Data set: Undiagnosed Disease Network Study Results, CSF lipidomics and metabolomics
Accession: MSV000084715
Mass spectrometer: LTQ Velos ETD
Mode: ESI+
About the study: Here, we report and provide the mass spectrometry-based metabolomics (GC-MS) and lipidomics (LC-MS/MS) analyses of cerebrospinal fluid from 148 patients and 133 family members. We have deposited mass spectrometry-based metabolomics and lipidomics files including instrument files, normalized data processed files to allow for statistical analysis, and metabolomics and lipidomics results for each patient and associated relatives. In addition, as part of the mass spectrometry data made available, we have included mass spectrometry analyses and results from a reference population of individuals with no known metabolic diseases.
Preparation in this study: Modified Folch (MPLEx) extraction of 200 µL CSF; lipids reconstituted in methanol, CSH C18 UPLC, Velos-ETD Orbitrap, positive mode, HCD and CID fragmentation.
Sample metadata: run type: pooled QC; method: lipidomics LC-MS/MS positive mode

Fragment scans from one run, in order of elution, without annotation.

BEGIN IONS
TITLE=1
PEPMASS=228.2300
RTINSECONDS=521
72.0414 1
95.1250 3
102.1245 7
111.1331 1
127.1702 1
130.1123 1
133.1255 3
155.9972 3
169.0875 3
186.1824 6
193.1079 82
193.8280 3
210.2307 14
211.1484 100
END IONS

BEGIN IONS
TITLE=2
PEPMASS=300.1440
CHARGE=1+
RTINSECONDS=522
88.0659 5
100.0497 14
159.0426 8
168.0800 5
200.1189 4
207.2213 5
227.2605 13
254.2948 5
255.3228 5
271.0561 5
272.2194 29
282.1829 57
283.2268 100
285.1695 4
END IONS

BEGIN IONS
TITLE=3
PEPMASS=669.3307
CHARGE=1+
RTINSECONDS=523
181.0262 20
189.0313 4
245.0941 9
283.1097 13
313.1202 33
314.1241 4
369.1828 100
370.1862 13
501.1447 4
557.2075 52
558.2100 10
613.2697 84
614.2735 19
669.3322 38
END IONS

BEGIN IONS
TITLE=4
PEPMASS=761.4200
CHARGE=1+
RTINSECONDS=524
184.0724 32
227.1767 16
241.0608 17
245.0926 35
251.9546 16
261.8516 15
322.6571 15
401.2083 94
402.2125 100
403.2151 54
460.6832 19
530.0562 19
550.9689 16
694.3169 24
END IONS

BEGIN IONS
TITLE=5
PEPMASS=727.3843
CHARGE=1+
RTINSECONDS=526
427.2564 19
589.5889 4
629.2278 3
654.4998 1
661.3850 3
669.3808 100
671.2719 45
685.1781 3
691.4395 3
703.1955 1
710.6517 6
718.3536 6
718.9814 2
END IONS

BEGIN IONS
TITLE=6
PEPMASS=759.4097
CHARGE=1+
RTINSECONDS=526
95.9853 2
184.0734 3
189.0310 4
227.0676 7
241.0629 10
245.0941 17
333.1626 2
338.3148 2
371.1992 3
371.7600 3
401.2086 100
575.3481 5
701.3588 13
745.5441 2
END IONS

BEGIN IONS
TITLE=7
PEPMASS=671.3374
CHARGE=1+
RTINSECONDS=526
181.0261 23
283.1093 9
313.1199 22
314.1236 22
315.1257 9
369.1826 57
370.1860 83
371.1885 44
557.2073 11
558.2100 43
559.2120 46
614.2724 70
615.2757 100
671.3390 56
END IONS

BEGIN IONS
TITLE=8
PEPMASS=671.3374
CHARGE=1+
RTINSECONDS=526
369.1759 4
370.1801 5
371.1877 1
557.1849 2
558.2047 6
559.1863 2
613.6282 21
614.3492 100
615.1674 31
END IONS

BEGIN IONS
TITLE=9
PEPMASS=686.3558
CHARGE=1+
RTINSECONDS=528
288.3518 3
378.3993 2
427.7725 3
469.4050 5
537.4464 2
540.5090 2
544.3365 2
570.7612 3
571.6166 7
627.4442 7
628.5990 2
629.2366 3
658.0831 4
669.2874 100
END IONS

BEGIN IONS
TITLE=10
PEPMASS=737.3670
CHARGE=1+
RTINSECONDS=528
181.0256 5
227.0482 1
245.0936 3
283.1087 5
297.1224 1
313.1198 19
339.1746 1
353.1862 2
369.1823 53
383.1985 3
501.1456 2
557.2067 43
613.2683 100
669.3314 58
END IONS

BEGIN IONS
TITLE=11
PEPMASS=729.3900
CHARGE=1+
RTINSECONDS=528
428.1613 2
429.2831 2
613.3644 6
614.3484 8
654.5777 1
655.6023 1
662.5109 1
669.3521 46
670.3654 100
671.2604 9
672.3652 1
701.5157 3
705.5634 1
711.5255 4
END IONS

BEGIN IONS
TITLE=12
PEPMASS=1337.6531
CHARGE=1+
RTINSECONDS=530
313.1166 2
369.1261 3
557.1754 12
613.2198 42
669.2920 100
END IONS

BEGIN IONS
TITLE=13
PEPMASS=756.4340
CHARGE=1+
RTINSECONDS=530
482.4317 3
515.2445 5
613.3171 16
669.3352 100
670.4316 8
681.6390 2
713.4669 11
720.4980 2
721.4619 4
723.8665 4
726.2245 4
730.1188 2
739.4919 4
744.2259 2
END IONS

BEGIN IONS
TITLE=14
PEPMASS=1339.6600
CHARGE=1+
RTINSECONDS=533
313.1068 2
369.2743 3
370.2264 1
501.2622 1
557.2034 12
558.1988 13
559.1337 5
613.2391 33
614.2493 45
615.3569 19
668.7495 2
669.3779 65
670.3249 100
671.3209 68
END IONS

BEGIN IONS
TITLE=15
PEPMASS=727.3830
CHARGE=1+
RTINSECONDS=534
583.4177 7
595.8417 4
613.2300 3
613.8556 17
667.2614 8
669.3530 100
695.5908 6
709.7717 9
END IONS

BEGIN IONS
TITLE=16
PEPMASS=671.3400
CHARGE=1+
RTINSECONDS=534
181.0259 20
283.1089 8
284.1120 8
313.1195 19
314.1232 20
315.1250 8
369.1821 49
370.1854 74
371.1878 44
558.2095 39
559.2115 45
614.2717 57
615.2749 100
671.3380 51
END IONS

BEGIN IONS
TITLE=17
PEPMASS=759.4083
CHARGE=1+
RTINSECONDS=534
127.0156 24
197.0570 9
227.0678 93
241.0620 15
245.0940 17
359.1503 6
363.1715 27
401.2085 100
419.2373 7
477.3841 5
557.1823 9
575.3497 76
614.2621 5
701.3535 30
END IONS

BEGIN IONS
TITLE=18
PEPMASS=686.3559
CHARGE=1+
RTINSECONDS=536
496.1512 1
569.3430 2
571.3336 3
627.0618 2
630.2783 2
668.6294 8
669.2775 100
686.3657 52
END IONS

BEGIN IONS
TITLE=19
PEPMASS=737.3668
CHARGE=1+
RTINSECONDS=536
181.0264 4
195.0420 7
245.0924 3
283.1097 6
313.1196 17
369.1824 51
383.1976 2
501.1361 2
546.2599 5
547.2625 3
557.2062 45
613.2687 100
652.1244 2
669.3308 60
END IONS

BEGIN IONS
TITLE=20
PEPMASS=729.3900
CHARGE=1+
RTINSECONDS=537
429.3185 1
441.3317 1
535.2174 1
613.3270 6
614.3538 7
637.3674 1
641.3578 1
669.3489 42
670.3343 100
671.2792 27
685.5319 1
691.3907 3
692.1846 2
711.3726 5
END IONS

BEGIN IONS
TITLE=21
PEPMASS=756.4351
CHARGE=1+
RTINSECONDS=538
538.2837 4
668.3752 3
669.4448 100
670.4624 6
671.4943 3
683.5047 3
696.4852 4
697.7462 9
713.5374 4
720.3372 5
724.5692 3
725.5768 6
737.5092 3
738.5298 8
END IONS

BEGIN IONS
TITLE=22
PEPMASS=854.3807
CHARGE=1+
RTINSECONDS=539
186.0581 100
669.5134 6
691.3663 3
692.3809 5
702.3972 7
708.4662 2
726.8322 2
794.3569 5
795.5597 12
796.6317 6
818.4469 5
825.2750 3
836.4071 7
837.5662 21
END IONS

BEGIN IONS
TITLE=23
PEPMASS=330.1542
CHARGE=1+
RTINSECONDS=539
145.1043 14
186.0580 22
258.0976 2
330.1551 100
END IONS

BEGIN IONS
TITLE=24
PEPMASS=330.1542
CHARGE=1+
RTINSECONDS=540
145.1719 53
186.0431 100
207.1312 17
217.2078 10
258.1729 10
269.1675 15
270.2953 39
273.3439 10
283.2780 90
284.2843 16
285.2340 9
311.2869 38
312.3164 43
313.3100 24
END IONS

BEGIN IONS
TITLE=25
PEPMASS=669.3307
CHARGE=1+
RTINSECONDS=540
181.0260 19
189.0310 3
195.0418 35
245.0939 7
283.1092 11
313.1199 31
339.1718 3
363.1722 4
369.1826 95
383.1983 3
501.1438 5
557.2067 65
613.2687 100
669.3314 40
END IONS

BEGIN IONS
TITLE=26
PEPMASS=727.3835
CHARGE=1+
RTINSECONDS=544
183.8965 1
427.2939 3
613.2354 2
637.4277 1
667.4827 6
668.6137 11
669.3472 100
670.4088 2
671.4152 2
691.5762 3
698.5434 1
709.5125 6
710.5869 3
719.0017 1
END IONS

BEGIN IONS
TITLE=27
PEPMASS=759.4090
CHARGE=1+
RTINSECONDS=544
121.9226 1
184.0733 3
189.0317 3
227.0695 2
241.0625 12
245.0937 16
301.1538 3
371.1978 4
401.2086 100
419.1743 3
453.8812 1
459.2107 3
465.5205 2
701.3588 16
END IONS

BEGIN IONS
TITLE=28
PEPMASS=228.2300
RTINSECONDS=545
116.0302 4
119.1558 2
141.0644 1
142.1068 2
151.1262 4
160.1823 2
168.1472 3
169.0174 2
175.0969 33
186.0428 7
186.9284 6
193.2340 69
210.1518 24
211.1947 100
END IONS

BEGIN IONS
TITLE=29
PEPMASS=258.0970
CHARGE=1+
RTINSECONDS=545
104.0664 87
155.0865 31
167.1510 44
179.2310 44
183.1916 38
186.0158 25
202.1595 27
212.1113 91
214.1864 51
215.1004 71
216.9685 54
230.2614 45
239.2924 31
241.1912 100
END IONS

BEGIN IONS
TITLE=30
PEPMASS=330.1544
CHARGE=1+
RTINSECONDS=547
145.1386 13
185.9870 39
207.0702 2
237.2871 2
256.2078 2
258.0679 6
268.1923 10
269.1425 5
270.2135 16
272.1736 4
311.2509 9
312.1659 19
313.2136 9
330.1583 100
END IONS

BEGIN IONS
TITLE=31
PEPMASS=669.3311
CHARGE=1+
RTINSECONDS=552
181.0260 15
189.0311 9
195.0417 55
229.0988 30
245.0937 33
283.1092 9
283.1455 7
313.1198 25
363.1719 8
369.2119 100
385.2136 67
557.2065 64
613.2684 94
669.3281 35
END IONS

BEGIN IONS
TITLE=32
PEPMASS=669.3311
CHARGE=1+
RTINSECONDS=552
229.0596 1
245.0474 1
369.1680 29
385.1624 18
557.1573 7
613.2000 100
613.8557 2
END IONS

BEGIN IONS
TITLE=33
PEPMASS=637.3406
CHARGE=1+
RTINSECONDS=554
165.0310 14
229.0988 2
239.0833 2
241.0623 6
297.1250 12
353.1876 100
393.0861 2
469.1560 2
525.1593 2
525.2195 26
581.2817 100
637.3414 98
END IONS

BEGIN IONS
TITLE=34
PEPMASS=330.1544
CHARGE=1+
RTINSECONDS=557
120.1385 10
145.0773 30
186.0353 100
187.8008 8
207.1164 9
237.1083 11
255.1345 17
256.1053 11
258.1324 12
270.3041 22
274.2551 8
294.0846 33
312.2060 37
313.2013 16
END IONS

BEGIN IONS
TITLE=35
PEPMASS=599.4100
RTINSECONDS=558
133.0858 8
163.1120 2
177.1121 4
180.0149 3
219.1742 84
220.1775 100
221.1808 34
247.7748 1
255.2361 2
353.8339 1
371.1578 1
543.1940 3
543.8413 1
599.4045 8
END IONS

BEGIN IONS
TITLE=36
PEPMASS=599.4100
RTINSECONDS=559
203.1068 2
204.1061 3
219.1613 89
220.1017 100
221.1161 38
525.2449 4
526.2121 7
531.2598 2
541.1853 2
543.2334 2
580.5948 5
581.5677 33
582.3417 35
590.7179 1
END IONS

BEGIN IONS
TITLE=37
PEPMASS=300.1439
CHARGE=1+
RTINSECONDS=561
123.0074 2
136.1616 1
199.1800 3
226.2202 2
242.1266 2
242.9962 3
244.2223 2
258.1884 3
262.0353 1
264.2824 5
268.1889 4
282.2986 10
283.2870 100
284.0847 2
END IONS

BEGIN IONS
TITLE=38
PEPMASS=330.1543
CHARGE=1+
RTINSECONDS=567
145.0528 16
184.9980 10
186.1099 100
207.1913 12
237.2628 11
238.2359 11
255.2637 11
258.2107 25
263.2728 9
270.2529 45
294.2991 37
311.2814 15
312.1961 37
313.1050 24
END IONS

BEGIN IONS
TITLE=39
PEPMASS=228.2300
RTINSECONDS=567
100.1188 5
136.9902 3
142.1192 3
153.1934 3
168.1527 17
171.1143 4
175.1434 23
182.0316 3
186.1784 17
186.9229 14
192.1957 12
205.0570 5
210.1090 27
211.2065 100
END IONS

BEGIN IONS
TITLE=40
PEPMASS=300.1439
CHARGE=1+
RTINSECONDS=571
164.9597 2
168.0870 3
201.1141 2
212.1750 5
232.2619 2
240.1450 11
242.1870 9
254.2279 5
257.2860 2
258.0175 5
282.2316 46
283.2654 100
284.0210 6
291.2584 3
END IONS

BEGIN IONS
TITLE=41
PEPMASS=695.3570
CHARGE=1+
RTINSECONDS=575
184.0132 100
185.0792 9
507.5326 4
577.1802 5
635.3906 6
637.0770 26
637.8798 6
639.1984 4
657.1689 6
659.1687 17
672.3123 4
676.6300 9
677.3929 17
678.4813 6
END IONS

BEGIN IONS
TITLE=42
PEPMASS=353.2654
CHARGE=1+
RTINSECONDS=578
114.0572 32
149.1110 19
171.1593 31
172.1349 24
173.1133 55
218.2429 35
219.1852 33
220.0705 78
230.2542 25
269.2784 21
295.0938 32
334.2863 21
335.2780 95
336.3051 100
END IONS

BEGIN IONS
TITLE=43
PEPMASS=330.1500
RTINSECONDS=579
145.1754 32
186.1094 100
207.1605 9
220.1794 9
258.1789 26
268.3330 26
269.2159 10
270.3063 39
271.9831 11
284.2963 14
294.1638 11
311.2574 26
312.2885 52
313.2137 18
END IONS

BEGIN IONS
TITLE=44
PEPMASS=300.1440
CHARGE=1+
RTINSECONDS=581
141.1694 3
165.1631 3
167.9933 1
218.1525 1
226.0248 4
228.2312 4
240.2708 2
242.9210 2
254.2566 6
258.2425 5
276.9307 4
282.3383 34
283.2261 100
284.0454 7
END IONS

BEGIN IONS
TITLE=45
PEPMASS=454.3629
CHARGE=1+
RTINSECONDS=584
162.1721 61
186.0574 100
339.2902 92
396.1793 79
END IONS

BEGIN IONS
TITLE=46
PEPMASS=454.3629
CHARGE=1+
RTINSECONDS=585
173.0973 30
198.1325 17
227.2053 14
228.2365 26
244.2180 100
267.1874 46
295.2366 18
312.1924 68
386.1476 15
394.2766 16
396.2068 13
435.7751 18
436.4437 32
437.4363 38
END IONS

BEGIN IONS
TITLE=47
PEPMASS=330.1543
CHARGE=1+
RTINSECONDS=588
145.0129 5
186.0434 29
187.1167 3
207.1686 4
237.2984 4
238.2825 4
256.2522 6
268.2625 9
270.1848 15
294.0588 6
297.3504 3
312.2853 14
313.2642 5
330.1555 100
END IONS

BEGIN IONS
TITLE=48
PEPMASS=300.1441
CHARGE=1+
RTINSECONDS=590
93.1095 2
168.0294 3
173.0999 4
216.0313 8
218.1922 2
238.1011 4
240.1715 4
242.1329 10
255.2864 100
256.9837 7
263.2373 2
265.0742 5
280.2079 4
283.2545 65
END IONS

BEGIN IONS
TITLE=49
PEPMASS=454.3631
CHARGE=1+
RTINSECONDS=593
173.1513 29
228.0502 34
244.1246 100
267.2413 54
296.2739 20
312.2783 46
380.3261 19
394.2074 22
395.2031 20
396.1804 24
418.8285 28
432.2111 25
436.2067 60
437.1743 93
END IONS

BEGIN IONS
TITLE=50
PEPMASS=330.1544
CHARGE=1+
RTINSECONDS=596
145.1103 27
185.0470 7
186.1700 100
224.9137 7
227.0428 6
231.2140 5
256.2277 9
258.0941 12
269.2652 10
270.3206 23
294.0869 10
311.3197 16
312.2812 39
313.1813 11
END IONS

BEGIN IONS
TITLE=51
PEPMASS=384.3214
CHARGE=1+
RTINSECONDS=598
104.0189 13
115.0486 2
128.0589 8
146.0854 100
147.1629 1
239.2196 1
366.2726 1
END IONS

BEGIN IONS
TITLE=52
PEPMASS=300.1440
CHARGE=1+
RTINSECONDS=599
106.0397 9
136.1671 3
154.1613 6
168.0405 3
186.1873 3
190.2423 8
212.1196 3
242.0347 6
245.2623 4
264.3300 6
265.1489 3
272.2774 3
282.2045 28
283.2259 100
END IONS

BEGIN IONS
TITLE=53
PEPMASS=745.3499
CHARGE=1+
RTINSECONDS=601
184.1223 4
560.3954 2
629.3647 1
685.4004 3
687.3312 100
688.1766 1
689.4523 5
707.3470 2
708.7222 2
709.3691 4
726.5709 2
727.6229 19
728.5938 10
734.0317 1
END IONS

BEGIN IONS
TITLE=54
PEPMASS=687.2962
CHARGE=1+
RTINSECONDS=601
147.1169 2
189.1638 1
198.9922 19
239.0469 3
245.0942 1
275.0235 2
331.0862 24
387.1487 68
519.1100 15
575.1723 79
631.2347 100
687.2973 24
END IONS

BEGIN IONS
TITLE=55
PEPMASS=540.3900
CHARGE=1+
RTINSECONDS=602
184.0518 29
185.0347 11
186.0297 4
520.5922 4
521.4054 56
522.3366 100
523.1444 5
END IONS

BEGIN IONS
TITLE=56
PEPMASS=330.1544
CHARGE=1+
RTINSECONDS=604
145.1020 36
186.0496 100
187.0616 8
193.1888 17
245.2887 8
248.2894 7
258.1310 15
270.3202 22
272.3418 9
273.1120 19
294.2007 10
311.2818 18
312.3379 56
313.2139 36
END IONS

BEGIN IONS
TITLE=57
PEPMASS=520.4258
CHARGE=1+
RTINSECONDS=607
186.0245 4
430.5029 3
460.0891 3
461.2741 100
462.2809 8
484.1167 2
502.3247 6
503.2834 40
END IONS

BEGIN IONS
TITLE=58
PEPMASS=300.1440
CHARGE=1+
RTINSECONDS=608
106.0792 4
214.7772 9
222.2301 9
225.1005 8
227.2459 9
240.2389 5
241.2110 5
243.0982 17
254.0947 15
258.1436 36
272.2690 15
282.2122 40
283.1003 100
283.7358 6
END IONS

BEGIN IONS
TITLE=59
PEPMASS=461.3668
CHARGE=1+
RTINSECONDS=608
134.0902 4
136.1058 4
162.1106 21
163.0948 4
163.1167 63
164.1008 5
191.1118 8
192.0958 4
204.0989 7
205.1052 100
206.1112 91
223.1380 59
400.3405 5
401.3462 19
END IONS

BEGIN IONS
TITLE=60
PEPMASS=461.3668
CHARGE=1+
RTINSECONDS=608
162.0973 1
163.0606 4
204.1498 2
205.0890 21
206.0601 18
222.1982 7
223.0976 100
400.3126 8
401.3136 20
428.3287 26
429.2953 68
429.9666 2
442.2989 11
443.3352 18
END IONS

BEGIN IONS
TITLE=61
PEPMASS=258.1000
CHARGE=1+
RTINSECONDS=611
57.0716 4
184.2318 6
195.1870 8
198.1591 16
204.1201 16
205.1783 4
212.1402 26
212.9070 5
222.1465 24
229.1444 5
230.1650 10
239.1894 22
240.2265 42
241.1825 100
END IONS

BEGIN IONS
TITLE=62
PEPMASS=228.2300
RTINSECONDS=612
83.1177 1
109.1485 3
111.0583 1
119.0841 2
129.0752 2
135.1207 4
141.1091 1
147.1857 1
151.1313 4
170.1330 2
175.1375 37
193.1327 93
210.1855 14
211.1267 100
END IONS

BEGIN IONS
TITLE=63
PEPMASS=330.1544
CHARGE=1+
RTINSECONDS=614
145.1526 10
186.0352 45
207.2163 5
238.2041 3
258.2047 7
268.2334 14
269.1913 6
270.2232 14
272.3166 5
294.1172 3
311.2665 10
312.3685 12
313.1983 12
330.1534 100
END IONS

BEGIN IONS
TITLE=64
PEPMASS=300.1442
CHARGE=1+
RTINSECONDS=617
167.9559 7
227.0135 6
240.0936 4
254.2260 7
256.2565 9
258.0974 6
264.2119 15
265.2672 4
268.2328 4
281.3332 19
282.1639 55
283.2903 51
284.0041 4
300.1420 100
END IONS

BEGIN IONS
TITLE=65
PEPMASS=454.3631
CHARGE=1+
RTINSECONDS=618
132.0768 59
143.9734 51
164.9221 52
170.8885 59
176.8819 53
186.0562 100
249.8911 55
251.9170 48
339.3549 52
370.3026 85
444.7246 60
END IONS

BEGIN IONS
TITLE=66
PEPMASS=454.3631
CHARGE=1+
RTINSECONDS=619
228.2411 26
244.1718 32
267.2341 67
282.3507 27
295.3374 21
312.2895 22
336.3159 11
370.2504 32
393.7461 11
396.3719 100
418.0459 20
423.2369 14
436.1982 56
437.2780 77
END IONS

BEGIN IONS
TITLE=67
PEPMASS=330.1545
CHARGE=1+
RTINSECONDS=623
145.1360 20
186.0357 100
207.1574 20
237.1929 16
238.3029 11
255.1570 13
258.0445 26
270.3096 17
272.0813 13
294.1158 10
295.1069 12
311.0306 18
312.2613 60
313.2790 19
END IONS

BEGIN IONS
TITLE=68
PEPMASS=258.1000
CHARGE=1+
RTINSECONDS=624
88.0907 10
109.0751 18
121.1053 13
183.1706 31
184.1258 9
186.0952 26
198.1186 39
200.0558 25
215.0497 9
216.7870 17
221.9412 9
226.2093 15
240.1306 71
241.0677 100
END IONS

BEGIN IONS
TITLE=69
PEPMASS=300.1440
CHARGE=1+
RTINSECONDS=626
166.9844 8
177.0250 7
197.0183 5
204.1351 3
212.0401 6
238.9425 4
240.0500 19
242.0801 3
255.2847 4
264.0659 10
265.1900 6
268.2273 6
282.2234 75
283.2295 100
END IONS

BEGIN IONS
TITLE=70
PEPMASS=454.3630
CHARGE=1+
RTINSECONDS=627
90.9496 44
132.8369 38
135.8641 35
154.9896 36
155.0758 37
186.0572 100
196.0664 43
223.9981 38
241.7954 42
302.6880 35
323.2959 69
375.8641 39
399.1309 58
433.3342 41
END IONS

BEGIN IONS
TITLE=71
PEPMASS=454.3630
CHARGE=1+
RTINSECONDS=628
233.1643 31
244.1500 16
295.3102 18
341.2838 14
380.2152 15
394.2454 28
395.3426 26
396.2306 40
412.9900 26
415.9839 21
417.9735 36
419.2311 50
436.2020 100
437.2368 81
END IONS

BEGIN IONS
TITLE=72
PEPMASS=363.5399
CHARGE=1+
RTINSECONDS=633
90.1259 100
100.9915 22
137.9141 21
197.8950 26
229.8459 23
315.8636 24
349.3406 21
END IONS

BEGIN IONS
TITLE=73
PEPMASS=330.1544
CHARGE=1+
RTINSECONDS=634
145.1111 11
186.0673 100
186.9509 8
207.1417 11
213.1712 6
232.1700 6
258.1862 18
268.2671 31
269.2167 9
270.2759 31
293.9369 7
311.1819 22
312.2462 52
313.2491 16
END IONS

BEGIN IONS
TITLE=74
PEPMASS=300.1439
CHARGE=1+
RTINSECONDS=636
145.1659 7
150.0417 10
158.0887 7
174.8833 9
187.0217 9
189.2084 18
201.0626 8
212.2475 7
215.0045 7
254.3213 8
258.2260 8
262.3169 7
282.1914 10
283.3121 100
END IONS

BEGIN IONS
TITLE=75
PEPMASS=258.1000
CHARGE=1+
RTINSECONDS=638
88.0680 17
117.0978 21
147.1585 18
183.1557 24
186.0977 39
198.1477 49
199.0880 23
200.2042 25
201.2036 31
216.1599 24
221.2722 16
239.1290 20
240.2336 100
241.1920 78
END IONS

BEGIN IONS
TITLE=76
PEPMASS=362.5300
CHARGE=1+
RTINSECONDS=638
90.1257 45
133.0635 38
134.0687 29
148.0277 22
152.0726 28
159.9975 22
165.1321 27
211.0748 56
212.0781 100
220.7811 25
309.1239 20
END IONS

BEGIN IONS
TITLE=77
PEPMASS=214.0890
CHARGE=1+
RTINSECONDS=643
69.0571 12
81.0850 10
108.0516 10
115.9829 19
123.9288 18
126.0253 6
138.1827 12
148.9683 5
158.0336 32
174.0999 5
178.1114 17
179.1700 91
181.9792 10
196.0687 100
END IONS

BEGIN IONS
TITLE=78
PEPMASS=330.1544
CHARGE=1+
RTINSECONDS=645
88.1213 52
120.1446 7
145.1495 4
186.0115 17
255.1979 2
258.1073 3
268.2213 4
270.1824 6
295.0828 1
297.3278 7
298.2888 100
311.3886 7
312.2413 24
313.2003 5
END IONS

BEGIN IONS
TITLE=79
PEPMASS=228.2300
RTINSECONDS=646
88.1094 4
113.1304 2
115.1302 7
127.1180 3
137.1032 2
168.1427 4
169.2041 2
170.1355 7
175.1748 42
187.0784 5
192.1951 5
200.1163 3
210.2360 16
211.2018 100
END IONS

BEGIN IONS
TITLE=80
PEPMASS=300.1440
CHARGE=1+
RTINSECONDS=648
93.0967 4
147.0437 5
187.1380 6
189.1672 3
202.1334 3
204.1791 3
217.2708 4
240.0711 10
254.1334 12
257.3020 3
281.1810 5
282.2630 42
283.2002 100
288.9847 3
END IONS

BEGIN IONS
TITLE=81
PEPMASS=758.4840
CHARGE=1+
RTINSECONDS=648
172.9632 24
184.0733 100
219.1725 79
281.0503 32
283.2657 46
320.2764 25
324.7850 25
333.7977 24
357.9595 25
383.2943 24
479.8450 37
532.2240 21
539.2979 46
726.3393 40
END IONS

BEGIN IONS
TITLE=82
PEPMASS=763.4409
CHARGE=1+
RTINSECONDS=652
309.3007 7
553.2434 11
637.3693 10
647.1752 11
661.1240 8
704.0578 9
705.3905 100
709.5692 8
714.4612 8
734.3388 14
744.3604 15
745.5807 30
746.5002 34
757.7232 8
END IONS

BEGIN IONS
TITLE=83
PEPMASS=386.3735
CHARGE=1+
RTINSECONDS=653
186.0521 17
211.1303 12
273.2040 14
297.3542 18
310.2261 18
320.3714 12
326.3759 25
328.2514 24
329.9853 21
341.4201 13
350.2650 50
351.3012 22
368.2127 100
369.3114 48
END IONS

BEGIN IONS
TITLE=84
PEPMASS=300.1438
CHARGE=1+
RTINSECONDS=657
111.0902 5
145.9308 18
168.1123 10
186.1791 3
187.0328 11
201.1006 4
213.1458 3
220.1457 3
226.1177 6
230.1909 3
255.2254 14
264.0182 4
265.2656 4
283.2354 100
END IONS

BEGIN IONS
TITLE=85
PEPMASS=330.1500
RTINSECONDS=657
100.1110 12
186.2215 1
255.2095 8
256.2445 28
311.3402 15
312.2995 100
313.3694 24
END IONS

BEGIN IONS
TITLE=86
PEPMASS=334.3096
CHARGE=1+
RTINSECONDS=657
95.0852 16
109.1010 17
121.1010 7
123.1168 16
135.1168 8
137.1325 11
149.1324 7
151.1481 5
163.1482 4
198.1851 4
212.2008 4
289.2890 6
299.2733 14
317.2838 100
END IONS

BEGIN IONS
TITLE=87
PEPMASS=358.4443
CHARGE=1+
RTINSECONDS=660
130.1373 26
265.2951 14
269.2978 23
284.3345 23
298.0618 25
311.3137 11
312.3333 100
314.2935 12
317.0001 12
323.1527 26
327.1730 9
330.2268 13
340.2736 67
341.1641 62
END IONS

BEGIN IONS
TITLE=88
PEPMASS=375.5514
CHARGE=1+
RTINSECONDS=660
164.1744 8
165.1200 15
168.0569 14
180.1504 17
200.1931 14
215.1534 9
256.9380 13
263.1928 7
270.3315 11
275.1734 8
311.3242 11
346.9757 16
348.1107 8
357.3342 100
END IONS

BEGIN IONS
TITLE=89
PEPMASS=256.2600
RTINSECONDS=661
97.9628 10
151.0259 10
158.0941 17
165.2056 7
172.1454 8
183.0745 17
186.2220 25
188.1929 10
198.9642 6
214.1624 39
220.2534 11
237.1961 11
238.1890 100
239.1197 47
END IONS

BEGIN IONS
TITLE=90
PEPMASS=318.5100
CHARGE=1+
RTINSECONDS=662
76.0636 5
94.1184 8
109.1345 4
110.1356 10
111.1015 100
112.0330 11
126.0462 14
138.1692 4
143.1885 19
154.1728 5
208.2402 3
300.3686 7
END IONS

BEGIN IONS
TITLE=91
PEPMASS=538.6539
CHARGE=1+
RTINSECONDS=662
131.1117 4
132.0957 43
132.1180 25
146.1114 53
160.1267 1
164.1440 2
205.1484 2
206.1546 100
207.1583 2
238.1809 11
END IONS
